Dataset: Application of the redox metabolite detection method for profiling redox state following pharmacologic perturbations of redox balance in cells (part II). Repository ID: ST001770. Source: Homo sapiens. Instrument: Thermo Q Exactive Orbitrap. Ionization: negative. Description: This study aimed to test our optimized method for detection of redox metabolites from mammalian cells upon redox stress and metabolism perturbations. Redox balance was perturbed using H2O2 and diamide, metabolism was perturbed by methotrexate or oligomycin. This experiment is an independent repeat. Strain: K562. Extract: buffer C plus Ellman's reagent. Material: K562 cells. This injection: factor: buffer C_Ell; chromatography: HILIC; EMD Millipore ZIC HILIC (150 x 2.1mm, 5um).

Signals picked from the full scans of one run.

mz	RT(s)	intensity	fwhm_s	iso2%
319.030	486	5.9e4	10	-
373.063	487	4.1e5	12	-
353.036	487	3.2e5	10	-
133.014	487	2.1e5	24	-
303.059	487	1.9e5	12	-
163.017	487	1.6e5	9	-
168.018	487	1.1e5	13	-
359.025	487	1.1e5	9	-
343.089	487	1.1e5	12	-
377.035	487	1.0e5	11	-
315.034	487	9.1e4	10	-
201.052	487	9.0e4	11	-
195.051	487	8.8e4	13	-
297.883	487	7.5e4	21	-
185.007	487	6.8e4	11	-
455.081	488	1.6e5	9	-
349.040	489	3.2e5	9	-
351.075	489	3.2e5	10	-
377.060	489	2.5e5	9	-
357.033	489	2.5e5	9	-
168.082	489	1.4e5	113	-
528.984	489	1.1e5	6	-
333.069	489	9.6e4	6	-
339.058	489	9.1e4	6	-
374.059	489	8.4e4	8	-
257.042	489	7.2e4	9	-
350.078	489	6.9e4	9	-
403.029	489	6.6e4	7	-
379.030	489	6.0e4	8	-
524.987	490	1.8e5	9	-
143.108	491	6.4e5	39	-
211.002	491	5.2e5	13	-
203.054	491	3.1e5	11	-
334.047	491	2.3e5	9	-
337.042	491	1.9e5	14	-
90.971	491	1.8e5	106	-
185.112	491	1.5e5	111	-
531.000	491	1.5e5	11	-
336.046	491	1.2e5	14	-
397.009	491	9.3e4	17	-
413.072	491	7.0e4	6	-
436.950	491	6.6e4	9	-
398.006	491	6.5e4	8	-
496.993	491	5.9e4	9	-
518.970	491	5.6e4	6	-
352.094	492	3.6e5	11	-
363.038	492	1.5e5	12	-
321.045	492	1.5e5	18	-
337.059	492	1.4e5	8	-
324.099	493	5.6e5	13	-
503.006	493	3.5e5	9	-
374.013	493	3.2e5	35	-
405.008	493	2.4e5	12	14
163.018	493	2.0e5	13	-
418.997	493	1.3e5	11	-
345.105	493	1.2e5	9	-
223.029	493	1.1e5	26	-
475.011	493	1.0e5	9	-
508.998	493	9.7e4	8	-
333.019	493	7.9e4	11	-
371.067	493	7.1e4	9	-
293.050	493	6.2e4	6	-
329.073	493	5.9e4	5	-
563.043	494	3.7e5	9	20
309.064	494	3.0e5	7	-
529.000	494	3.0e5	7	-
299.062	494	8.0e4	11	-
335.043	495	7.0e5	15	-
306.052	495	5.4e5	9	-
341.019	495	4.8e5	11	-
313.024	495	4.6e5	9	-
481.024	495	4.4e5	10	-
75.009	495	4.4e5	86	-
341.055	495	2.1e5	6	-
129.092	495	2.0e5	121	-
355.106	495	1.9e5	10	-
110.991	495	1.4e5	15	-
996.954	495	1.3e5	13	-
84.009	495	1.2e5	56	-
446.991	495	1.0e5	10	-
295.013	495	9.4e4	9	-
378.966	495	9.1e4	12	-
585.026	495	8.8e4	10	-
222.765	495	8.4e4	4	-
294.983	495	8.0e4	19	-
694.927	495	8.0e4	21	-
317.109	495	7.7e4	11	-
244.011	495	7.5e4	9	-
308.068	495	7.2e4	9	-
664.120	495	7.1e4	13	-
359.066	495	6.7e4	8	-
387.061	495	6.4e4	9	-
278.057	497	7.6e5	10	47
369.014	497	2.4e5	14	-
463.013	497	2.3e5	13	-
323.008	497	1.5e5	9	-
353.054	497	1.2e5	17	-
369.050	497	6.1e4	12	-
154.963	498	7.7e5	13	-
138.968	498	7.7e5	15	-
74.007	498	6.3e5	15	-
197.977	498	5.5e5	17	-
317.007	498	5.5e5	14	-
197.995	498	3.5e5	17	-
679.961	498	2.5e5	19	-
163.062	498	2.1e5	17	-
125.007	498	1.6e5	13	-
140.984	498	1.3e5	13	-
244.999	498	9.0e4	12	-
317.027	498	8.3e4	4	-
372.949	498	7.4e4	14	-
511.013	498	5.9e4	13	-
123.999	500	7.8e5	17	-
108.004	500	6.3e5	13	-
639.001	500	4.0e5	10	20
70.557	500	3.2e5	13	-
126.968	500	2.9e5	13	-
226.001	500	2.6e5	7	-
339.977	500	2.4e5	17	-
70.556	500	2.0e5	13	-
672.943	500	1.9e5	15	-
79.249	500	1.7e5	15	-
186.957	500	1.6e5	13	-
117.997	500	1.6e5	11	-
114.476	500	1.3e5	11	-
228.951	500	1.2e5	9	-
354.948	500	1.0e5	15	-
447.018	500	9.2e4	17	-
623.727	500	8.8e4	18	-
350.054	500	8.1e4	6	-
129.039	500	7.7e4	11	-
399.096	500	7.6e4	18	-
289.029	500	7.6e4	11	-
356.972	500	7.3e4	6	-
497.017	500	7.2e4	9	-
254.933	500	7.0e4	9	-
294.181	500	5.6e4	6	-
680.954	501	1.8e5	19	11
678.958	502	9.6e5	17	-
197.996	502	5.2e5	17	-
198.986	502	4.1e5	17	-
78.919	502	4.0e5	21	-
381.085	502	3.1e5	22	-
151.994	502	2.9e5	11	-
262.996	502	1.9e5	15	-
528.079	502	1.7e5	18	-
197.974	502	1.6e5	9	-
527.029	502	1.2e5	10	-
380.089	502	1.1e5	9	-
660.982	502	1.1e5	15	-
252.936	502	1.1e5	6	-
317.022	502	1.0e5	11	-
317.144	502	8.4e4	13	-
316.841	502	8.3e4	6	-
247.047	502	7.9e4	6	-
249.150	502	7.8e4	6	-
269.962	502	7.3e4	6	-
291.073	502	6.2e4	4	-
342.981	502	5.9e4	4	-
249.025	502	5.9e4	6	-
509.019	503	7.1e5	16	-
316.966	503	1.8e5	17	-
465.029	503	1.2e5	11	-
398.916	504	3.9e5	11	-
547.975	504	3.3e5	14	22
491.008	504	2.2e5	16	-
260.998	504	2.1e5	15	-
340.969	504	2.1e5	15	-
231.955	504	2.0e5	13	-
414.969	504	1.9e5	8	-
281.052	504	1.8e5	9	-
277.944	504	1.2e5	10	-
379.016	504	1.1e5	6	-
419.988	504	1.0e5	11	-
426.938	504	8.0e4	19	-
384.051	504	7.9e4	13	-
524.029	504	7.8e4	6	-
347.027	504	7.7e4	6	-
317.054	504	7.3e4	9	-
408.888	504	7.0e4	6	-
265.993	504	5.8e4	6	-
309.047	505	3.0e5	12	-
337.042	506	4.0e5	7	-
195.811	506	3.6e5	26	-
245.126	506	2.5e5	10	-
396.918	506	2.2e5	12	-
319.031	506	1.6e5	9	-
224.941	506	1.5e5	6	-
226.939	506	1.4e5	11	-
398.929	506	1.3e5	11	-
271.023	506	1.2e5	5	-
608.088	506	9.1e4	4	-
509.000	506	8.9e4	9	-
312.994	506	8.2e4	6	-
263.041	506	8.0e4	11	-
350.079	506	6.8e4	6	-
340.978	506	6.6e4	6	-
391.033	506	6.6e4	11	-
550.061	506	6.5e4	13	-
376.935	506	6.1e4	6	-
271.960	506	5.9e4	6	-
396.932	507	2.8e5	11	-
462.005	507	1.3e5	10	-
320.092	507	1.3e5	12	-
290.955	507	9.1e4	11	-
288.957	507	9.1e4	13	-
92.928	508	9.3e5	6	-
145.020	508	9.2e5	11	-
226.987	508	5.6e5	16	-
383.048	508	5.6e5	11	-
166.044	508	5.6e5	11	-
182.988	508	5.2e5	11	-
80.917	508	4.1e5	24	-
546.958	508	3.8e5	15	-
381.032	508	3.5e5	10	-
134.895	508	2.5e5	26	-
401.058	508	2.4e5	12	-
351.075	508	2.2e5	27	-
357.068	508	1.8e5	9	-
510.022	508	1.8e5	14	-
332.057	508	1.8e5	5	-
291.036	508	1.8e5	6	-
390.915	508	1.6e5	11	-
222.992	508	1.6e5	6	-
422.004	508	1.3e5	12	-
229.012	508	1.3e5	4	-
456.888	508	8.5e4	6	-
275.013	508	7.3e4	10	-
288.993	508	7.0e4	4	-
246.011	508	5.8e4	4	-
174.013	510	9.1e5	17	-
227.008	510	8.7e5	15	-
144.007	510	8.3e5	15	-
214.997	510	7.4e5	13	-
258.982	510	6.4e5	6	90
128.892	510	3.8e5	9	-
124.988	510	3.4e5	17	-
247.040	510	2.6e5	11	-
248.055	510	2.6e5	9	-
216.994	510	2.5e5	11	-
96.922	510	2.3e5	9	-
561.971	510	1.8e5	11	-
327.069	510	1.6e5	10	-
358.126	510	1.5e5	9	-
266.804	510	1.4e5	4	-
103.999	510	1.4e5	15	-
547.088	510	1.2e5	10	-
246.047	510	1.2e5	6	-
277.058	510	1.2e5	6	-
593.943	510	1.2e5	17	-
454.890	510	1.1e5	11	-
249.026	510	1.0e5	6	-
641.715	510	9.5e4	6	-
270.798	510	9.2e4	9	-
344.111	510	8.5e4	6	-
431.105	510	7.8e4	6	-
362.993	510	7.8e4	6	-
253.217	510	7.4e4	4	-
316.068	510	6.7e4	11	-
304.016	510	6.1e4	6	-
182.010	513	6.6e5	24	-
146.867	513	5.6e5	11	-
229.977	513	5.2e5	19	-
246.057	513	5.2e5	16	-
130.015	513	5.1e5	17	-
144.870	513	5.0e5	11	-
170.833	513	4.4e5	11	-
321.049	513	4.3e5	8	-
328.062	513	3.9e5	6	-
226.982	513	3.0e5	13	-
168.837	513	2.7e5	9	-
72.943	513	2.7e5	9	-
207.034	513	2.1e5	37	-
150.887	513	1.8e5	9	-
152.884	513	1.8e5	9	-
223.997	513	1.7e5	11	-
364.992	513	1.5e5	14	-
374.938	513	1.5e5	11	-
291.072	513	1.2e5	6	-
268.801	513	1.2e5	9	-
144.967	513	1.1e5	9	-
300.040	513	1.1e5	6	-
366.971	513	9.0e4	6	-
578.949	513	8.6e4	6	-
514.846	513	7.8e4	6	-
326.065	514	1.0e6	9	-
396.961	514	2.4e5	16	-
293.011	514	1.4e5	9	-
563.950	514	1.0e5	11	-
88.004	515	7.5e5	41	-
83.014	515	7.4e5	19	-
105.019	515	5.4e5	17	-
213.982	515	4.4e5	21	-
162.839	515	4.1e5	17	-
160.842	515	3.8e5	19	-
174.041	515	3.5e5	15	-
112.012	515	3.0e5	17	-
127.004	515	2.4e5	17	-
228.981	515	2.0e5	6	-
328.169	515	2.0e5	10	-
134.046	515	1.9e5	9	-
239.077	515	1.8e5	6	-
233.044	515	1.7e5	10	-
319.007	515	1.5e5	9	-
403.094	515	1.5e5	11	-
242.007	515	1.4e5	9	-
332.056	515	1.1e5	6	-
277.944	515	8.6e4	6	-
410.040	515	8.6e4	6	-
247.004	516	3.0e5	13	-
286.003	516	2.5e5	8	-
323.063	516	1.1e5	14	-
170.997	517	1.5e5	11	-
347.076	517	1.5e5	6	-
339.977	517	1.4e5	6	-
118.015	517	1.2e5	6	-
247.047	517	1.2e5	6	-
229.948	517	1.1e5	4	-
427.128	517	1.1e5	9	-
326.188	517	1.0e5	6	-
277.033	517	8.5e4	6	-
306.101	517	8.2e4	4	-
282.252	517	8.1e4	13	-
567.001	517	8.1e4	9	-
293.052	517	7.2e4	6	-
534.887	517	6.8e4	6	-
330.040	517	6.5e4	6	-
395.100	517	6.4e4	30	-
407.990	517	6.2e4	4	-
422.231	517	6.1e4	6	-
270.946	518	1.9e5	9	-
547.169	518	1.2e5	7	-
366.110	519	8.0e5	29	-
199.805	519	2.5e5	26	-
132.868	519	2.1e5	28	-
327.058	519	1.4e5	17	-
350.031	519	1.4e5	9	-
129.056	519	1.3e5	32	-
352.029	519	1.2e5	9	-
369.122	519	1.2e5	17	-
169.099	519	9.1e4	34	-
400.413	519	8.4e4	6	-
440.153	519	8.0e4	15	-
391.034	519	7.9e4	6	-
395.084	519	7.0e4	11	-
350.079	519	6.0e4	9	-
234.158	519	5.9e4	11	-
239.141	519	5.7e4	4	-
323.080	520	3.9e5	17	-
322.083	520	1.3e5	12	-
197.808	521	5.8e5	26	-
228.064	521	3.7e5	18	-
355.053	521	3.4e5	10	-
74.025	521	2.9e5	15	-
298.115	521	2.6e5	12	-
364.119	521	1.8e5	12	-
123.062	521	1.6e5	13	-
481.101	521	1.4e5	7	-
384.051	521	1.3e5	9	-
574.095	521	1.2e5	13	-
245.959	521	1.2e5	7	-
483.098	521	1.1e5	6	-
310.079	521	1.1e5	9	-
335.017	521	1.0e5	37	-
371.084	521	9.3e4	13	-
343.089	521	8.8e4	6	-
245.114	521	8.3e4	6	-
413.040	521	7.8e4	9	-
612.173	521	7.5e4	4	-
566.731	521	7.0e4	6	-
247.955	521	6.9e4	7	-
256.050	521	6.4e4	11	-
235.046	521	5.8e4	9	-
374.123	521	5.7e4	9	-
439.149	523	3.8e5	13	-
305.052	523	3.2e5	12	-
680.249	523	2.1e5	9	41
448.124	523	1.3e5	15	-
353.037	523	9.2e4	9	-
375.155	523	8.7e4	5	-
229.988	523	6.7e4	6	-
231.051	523	6.2e4	4	-
397.116	523	6.1e4	6	-
554.213	525	5.0e5	10	32
549.175	525	1.6e5	12	35
423.143	525	1.3e5	10	-
664.120	526	8.7e5	14	-
328.117	526	6.1e5	14	-
166.039	526	6.0e5	13	-
226.049	526	4.1e5	10	-
163.074	526	4.0e5	26	-
316.117	526	2.6e5	11	-
194.049	526	2.2e5	11	-
331.555	526	1.6e5	13	-
346.090	526	1.5e5	17	-
295.885	526	1.5e5	15	-
644.272	526	1.4e5	10	-
137.036	526	1.3e5	17	-
346.128	526	1.3e5	11	-
428.110	526	1.3e5	7	-
